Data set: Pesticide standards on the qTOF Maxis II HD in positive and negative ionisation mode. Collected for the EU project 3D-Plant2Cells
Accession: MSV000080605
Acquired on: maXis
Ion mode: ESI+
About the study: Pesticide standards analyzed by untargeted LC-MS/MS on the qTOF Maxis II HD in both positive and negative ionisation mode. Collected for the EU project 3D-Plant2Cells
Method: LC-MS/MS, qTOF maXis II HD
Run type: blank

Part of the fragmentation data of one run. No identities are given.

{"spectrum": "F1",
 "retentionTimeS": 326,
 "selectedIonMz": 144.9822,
 "peak_mz": [131.9616, 121.9663, 98.9507],
 "I": [25, 100, 11]}

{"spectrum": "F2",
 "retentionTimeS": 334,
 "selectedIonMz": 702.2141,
 "peak_mz": [445.1231, 429.0900, 372.1031, 371.1031, 359.0301, 356.0722, 355.0717, 300.0636, 299.0627, 297.0836, 286.0097, 285.0107, 283.0321, 281.0512, 266.9989, 226.0437, 225.0436, 223.0644, 167.0560, 149.0453, 91.0576, 73.0460],
 "I": [22, 29, 9, 52, 41, 19, 80, 20, 100, 14, 11, 60, 11, 14, 9, 13, 76, 46, 24, 14, 33, 25]}

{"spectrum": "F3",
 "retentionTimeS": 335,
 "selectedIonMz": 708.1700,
 "peak_mz": [708.1772, 692.6122, 691.6044, 691.5188, 681.4485, 613.8604, 542.8781, 499.8696, 380.3307, 379.3180, 374.0982, 321.3301, 244.1634, 87.0413, 82.0744, 73.0471],
 "I": [100, 10, 47, 2, 3, 2, 2, 2, 3, 28, 5, 6, 2, 2, 2, 3]}

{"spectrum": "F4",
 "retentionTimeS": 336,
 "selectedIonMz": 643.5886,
 "peak_mz": [643.5938, 392.3107, 391.3078, 173.0115, 172.0151, 171.0149, 157.0014, 156.0198, 155.0198, 153.0040, 139.0228, 137.0083, 121.0140],
 "I": [73, 12, 39, 7, 8, 100, 5, 5, 44, 45, 7, 39, 21]}

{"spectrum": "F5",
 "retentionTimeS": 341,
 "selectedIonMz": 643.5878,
 "peak_mz": [643.5901, 392.3134, 391.3083, 173.0167, 172.0141, 171.0145, 156.9977, 155.0196, 154.0052, 153.0046, 139.0239, 137.0091, 121.0139],
 "I": [65, 10, 41, 4, 11, 100, 5, 41, 4, 42, 5, 39, 18]}

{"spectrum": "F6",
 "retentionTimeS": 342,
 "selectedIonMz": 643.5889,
 "peak_mz": [643.5936, 625.5828, 392.3089, 391.3072, 173.0129, 172.0168, 171.0142, 156.9984, 156.0199, 155.0188, 154.0056, 153.0033, 139.0238, 138.0072, 137.0095, 121.0136],
 "I": [84, 4, 11, 46, 6, 12, 100, 5, 5, 34, 6, 47, 7, 5, 40, 22]}

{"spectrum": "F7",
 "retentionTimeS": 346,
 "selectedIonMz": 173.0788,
 "peak_mz": [173.0790, 147.0912, 143.0675, 118.0524, 105.0469, 92.0518, 90.9013],
 "I": [100, 5, 6, 6, 5, 5, 16]}

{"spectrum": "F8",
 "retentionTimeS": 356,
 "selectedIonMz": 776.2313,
 "peak_mz": [445.1226, 429.0909, 372.1068, 371.1030, 360.0290, 359.0294, 357.0688, 356.0729, 355.0716, 300.0638, 299.0627, 297.0832, 286.0113, 285.0109, 281.0529, 226.0436, 225.0440, 223.0640, 167.0561, 149.0456, 91.0579, 73.0462],
 "I": [21, 25, 10, 56, 11, 42, 11, 20, 80, 20, 100, 10, 12, 55, 13, 9, 57, 38, 21, 11, 27, 20]}

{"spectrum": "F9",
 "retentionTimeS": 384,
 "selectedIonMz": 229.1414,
 "peak_mz": [229.1411, 212.1271, 211.1277, 168.0689, 167.0621, 155.0571, 154.0529, 153.0505, 148.0880, 129.9706, 125.1142, 121.0732, 120.9630, 119.9705, 118.0327, 117.9562, 116.9649, 108.0440, 107.0610, 80.0520],
 "I": [100, 7, 32, 10, 19, 3, 9, 7, 13, 4, 2, 2, 3, 3, 2, 2, 2, 8, 2, 3]}

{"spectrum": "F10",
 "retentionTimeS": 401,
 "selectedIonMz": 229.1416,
 "peak_mz": [229.1430, 212.1285, 211.1263, 188.1034, 168.0716, 167.0646, 161.1021, 160.0998, 154.0527, 153.0482, 148.0876, 147.0823, 133.0744, 121.9746, 120.9657, 119.9694, 114.0289, 108.0430, 107.0624, 104.0514, 95.0503, 93.0580],
 "I": [100, 4, 50, 3, 3, 20, 3, 3, 8, 4, 5, 6, 3, 4, 5, 3, 3, 4, 2, 4, 3, 3]}

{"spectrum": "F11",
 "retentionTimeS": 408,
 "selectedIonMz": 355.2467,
 "peak_mz": [355.2479, 297.1386, 222.0494, 194.8991, 186.0621],
 "I": [100, 1, 1, 1, 1]}

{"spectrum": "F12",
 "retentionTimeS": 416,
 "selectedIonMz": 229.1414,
 "peak_mz": [229.1413, 213.1147, 212.1303, 211.1258, 202.0990, 167.0630, 154.0557, 153.0499, 148.0894, 147.0927, 145.0869, 121.9707, 108.0469, 107.0648, 93.0606, 80.0391],
 "I": [100, 3, 8, 37, 5, 10, 11, 12, 7, 4, 2, 3, 3, 2, 3, 4]}
